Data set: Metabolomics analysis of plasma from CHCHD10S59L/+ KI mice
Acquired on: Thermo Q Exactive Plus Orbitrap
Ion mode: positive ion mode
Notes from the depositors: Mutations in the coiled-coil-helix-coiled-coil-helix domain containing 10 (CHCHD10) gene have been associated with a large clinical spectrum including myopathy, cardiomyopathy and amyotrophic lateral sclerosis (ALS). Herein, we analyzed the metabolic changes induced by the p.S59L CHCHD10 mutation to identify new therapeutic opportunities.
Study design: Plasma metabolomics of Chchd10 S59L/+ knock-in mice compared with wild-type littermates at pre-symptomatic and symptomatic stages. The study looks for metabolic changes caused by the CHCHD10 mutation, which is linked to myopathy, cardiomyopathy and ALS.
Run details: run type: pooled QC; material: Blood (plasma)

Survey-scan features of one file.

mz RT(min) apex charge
102.055 18.04 7.6e5 -
74.061 18.04 5.0e5 -
120.102 18.04 6.0e5 -
60.045 18.06 6.4e5 -
120.102 18.07 5.5e5 -
88.040 18.07 5.1e5 -
61.041 18.08 8.3e5 -
102.055 18.08 7.1e5 -
74.097 18.09 6.5e5 -
285.157 18.09 4.7e5 1
112.076 18.09 7.4e5 -
88.040 18.10 5.6e5 -
141.959 18.10 5.4e5 -
74.061 18.10 5.2e5 -
224.129 18.12 1.6e6 -
217.082 18.12 5.0e5 -
347.019 18.12 1.7e6 -
236.096 18.12 1.6e6 -
191.103 18.13 1.2e6 -
88.040 18.13 5.1e5 -
249.109 18.13 4.0e5 -
122.097 18.14 7.1e5 -
114.092 18.15 6.4e5 -
74.061 18.15 5.1e5 -
74.061 18.17 5.5e5 -
132.066 18.17 1.1e6 -
61.041 18.17 1.0e6 -
114.092 18.17 6.6e5 -
112.076 18.19 7.6e5 -
114.092 18.19 6.4e5 -
88.040 18.20 5.1e5 -
263.088 18.20 8.3e5 -
114.092 18.22 5.8e5 -
74.061 18.22 5.2e5 -
114.055 18.23 5.9e5 -
84.045 18.23 4.3e5 -
205.082 18.23 1.6e6 -
132.066 18.24 9.9e5 -
102.055 18.24 6.4e5 -
74.061 18.24 5.5e5 -
112.076 18.26 7.6e5 -
151.626 18.27 1.1e6 2
132.066 18.28 9.2e5 -
279.687 18.29 5.4e5 2
102.055 18.31 5.6e5 1
114.092 18.32 6.3e5 -
132.066 18.32 8.5e5 -
84.045 18.35 4.5e5 -
500.840 18.36 4.4e5 1
132.066 18.38 8.6e5 -
102.092 18.38 5.2e5 -
102.055 18.39 5.7e5 -
74.061 18.41 5.5e5 -
72.045 18.42 4.4e5 -
60.045 18.43 5.2e5 -
74.061 18.43 5.1e5 -
74.061 18.45 5.3e5 -
104.071 18.45 4.1e5 -
286.104 18.47 4.2e5 -
74.061 18.49 5.5e5 -
114.055 18.49 5.9e5 -
132.066 18.50 7.7e5 -
102.056 18.52 4.9e5 -
74.061 18.56 5.5e5 -
74.061 18.64 5.8e5 -
84.045 18.65 4.7e5 -
60.045 18.65 5.8e5 -
84.045 18.67 4.3e5 -
74.061 18.68 5.4e5 -
102.056 18.70 5.3e5 -
74.061 18.70 5.7e5 -
122.060 18.73 4.6e5 -
102.056 18.76 4.6e5 -
132.066 18.79 7.1e5 -
84.045 18.81 4.9e5 -
102.092 18.83 5.1e5 -
113.964 18.84 4.1e5 -
74.061 18.86 6.5e5 -
122.060 18.90 5.1e5 -
84.045 18.91 4.9e5 -
60.045 18.91 5.2e5 -
74.061 18.92 6.3e5 -
74.061 18.98 6.2e5 -
